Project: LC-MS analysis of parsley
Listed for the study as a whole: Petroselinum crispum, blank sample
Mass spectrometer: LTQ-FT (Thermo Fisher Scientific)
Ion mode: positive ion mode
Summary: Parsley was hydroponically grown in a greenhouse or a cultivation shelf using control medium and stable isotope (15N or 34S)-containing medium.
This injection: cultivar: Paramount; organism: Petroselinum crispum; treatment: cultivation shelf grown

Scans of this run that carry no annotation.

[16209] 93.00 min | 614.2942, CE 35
• pk 227.164 9
• pk 371.295 8
• pk 385.080 9
• pk 420.806 9
• pk 425.215 10
• pk 427.356 8
• pk 441.294 8
• pk 443.422 14
• pk 512.682 11
• pk 523.378 9
• pk 528.640 9
• pk 539.433 11
• pk 551.534 10
• pk 553.259 48
• pk 554.393 8
• pk 555.384 8
• pk 569.350 9
• pk 570.532 12
• pk 577.541 10
• pk 585.563 11
• pk 595.500 100
• pk 596.551 82

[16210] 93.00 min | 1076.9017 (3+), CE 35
• pk 715.972 39
• pk 746.721 28
• pk 766.656 32
• pk 793.690 30
• pk 809.890 84
• pk 815.481 28
• pk 826.889 35
• pk 832.251 56
• pk 835.372 30
• pk 845.657 35
• pk 919.239 100
• pk 935.790 67
• pk 947.458 64
• pk 989.456 35
• pk 1007.612 63
• pk 1035.161 31
• pk 1041.417 52
• pk 1043.254 62
• pk 1047.989 53
• pk 1059.806 62
• pk 1228.719 95
• pk 1255.823 52

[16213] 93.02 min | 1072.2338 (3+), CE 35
• pk 385.376 49
• pk 587.659 26
• pk 595.424 24
• pk 659.069 36
• pk 710.613 30
• pk 741.630 38
• pk 755.416 46
• pk 811.849 25
• pk 828.786 47
• pk 894.673 41
• pk 903.457 28
• pk 927.664 24
• pk 941.472 41
• pk 959.767 47
• pk 1006.223 25
• pk 1011.989 32
• pk 1025.646 38
• pk 1027.450 29
• pk 1036.619 44
• pk 1053.929 100
• pk 1054.885 39
• pk 1345.840 24

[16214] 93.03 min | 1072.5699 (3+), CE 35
• pk 500.552 49
• pk 700.778 38
• pk 702.209 47
• pk 703.717 44
• pk 801.748 39
• pk 814.041 31
• pk 823.775 33
• pk 888.414 43
• pk 921.913 31
• pk 931.851 40
• pk 940.568 39
• pk 965.514 44
• pk 969.742 71
• pk 984.554 41
• pk 999.949 59
• pk 1001.114 78
• pk 1011.796 63
• pk 1018.818 32
• pk 1054.913 100
• pk 1057.929 76
• pk 1215.091 39
• pk 1256.395 41

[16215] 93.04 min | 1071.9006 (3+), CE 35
• pk 381.695 29
• pk 496.463 100
• pk 497.775 26
• pk 521.562 27
• pk 527.492 28
• pk 564.917 31
• pk 589.105 25
• pk 726.525 65
• pk 748.936 67
• pk 771.740 33
• pk 777.797 35
• pk 805.229 39
• pk 808.038 39
• pk 863.753 33
• pk 895.856 23
• pk 903.704 26
• pk 953.074 42
• pk 987.813 34
• pk 1002.163 25
• pk 1011.269 44
• pk 1053.517 56
• pk 1357.796 29

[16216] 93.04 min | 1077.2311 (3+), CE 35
• pk 343.284 57
• pk 570.381 30
• pk 623.512 31
• pk 633.522 59
• pk 634.610 26
• pk 679.504 23
• pk 737.540 29
• pk 738.675 47
• pk 770.634 49
• pk 774.333 26
• pk 786.517 30
• pk 791.379 46
• pk 822.894 44
• pk 942.886 40
• pk 964.476 23
• pk 977.996 43
• pk 1002.028 35
• pk 1016.113 28
• pk 1018.674 59
• pk 1032.648 23
• pk 1058.828 39
• pk 1059.644 100

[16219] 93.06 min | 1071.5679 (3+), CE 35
• pk 432.379 61
• pk 469.522 24
• pk 520.558 59
• pk 556.261 43
• pk 621.968 26
• pk 634.200 44
• pk 676.128 30
• pk 741.911 42
• pk 761.612 21
• pk 771.906 29
• pk 797.650 27
• pk 908.687 48
• pk 931.821 26
• pk 961.885 30
• pk 980.766 40
• pk 997.673 26
• pk 1012.114 34
• pk 1025.707 54
• pk 1026.757 48
• pk 1053.188 42
• pk 1054.370 100
• pk 1236.302 57

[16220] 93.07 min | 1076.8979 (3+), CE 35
• pk 370.403 22
• pk 543.280 36
• pk 601.093 25
• pk 732.446 74
• pk 747.487 100
• pk 764.991 24
• pk 787.818 35
• pk 838.640 28
• pk 861.329 86
• pk 862.926 27
• pk 867.200 28
• pk 892.016 34
• pk 922.014 61
• pk 942.221 24
• pk 994.631 29
• pk 1005.702 51
• pk 1014.736 26
• pk 1019.718 32
• pk 1031.934 24
• pk 1046.768 39
• pk 1058.779 69
• pk 1059.633 85

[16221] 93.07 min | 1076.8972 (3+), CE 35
• pk 449.701 31
• pk 485.523 28
• pk 563.376 28
• pk 571.509 39
• pk 579.542 40
• pk 659.812 23
• pk 707.463 26
• pk 733.706 23
• pk 760.613 55
• pk 765.260 35
• pk 809.179 18
• pk 906.976 59
• pk 942.353 20
• pk 944.074 36
• pk 945.016 33
• pk 966.353 18
• pk 989.983 21
• pk 1001.654 25
• pk 1020.962 36
• pk 1042.172 28
• pk 1058.913 100
• pk 1476.874 26

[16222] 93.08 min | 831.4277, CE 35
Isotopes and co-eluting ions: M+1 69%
• pk 363.197 13
• pk 491.288 12
• pk 527.336 12
• pk 549.542 20
• pk 552.407 11
• pk 553.466 17
• pk 571.236 12
• pk 581.180 13
• pk 586.654 10
• pk 610.666 13
• pk 666.446 21
• pk 699.657 19
• pk 707.556 10
• pk 727.701 18
• pk 730.848 12
• pk 745.526 43
• pk 768.921 12
• pk 785.783 20
• pk 786.984 11
• pk 799.462 13
• pk 812.490 100
• pk 813.646 68

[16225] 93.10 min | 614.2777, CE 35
• pk 277.309 7
• pk 307.207 7
• pk 327.653 8
• pk 337.210 19
• pk 365.424 8
• pk 381.441 10
• pk 396.303 10
• pk 415.219 13
• pk 441.153 13
• pk 443.361 11
• pk 447.369 7
• pk 453.394 8
• pk 521.475 12
• pk 553.413 36
• pk 555.550 7
• pk 568.077 9
• pk 569.735 8
• pk 577.381 14
• pk 579.706 8
• pk 595.451 100
• pk 596.479 40
• pk 597.472 10

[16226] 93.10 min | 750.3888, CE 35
• pk 307.332 2
• pk 427.164 1
• pk 480.071 1
• pk 520.442 1
• pk 521.536 2
• pk 522.451 1
• pk 569.430 1
• pk 570.533 24
• pk 588.359 100
• pk 657.539 2
• pk 663.373 1
• pk 705.637 3
• pk 714.164 1
• pk 731.555 7
• pk 732.653 4
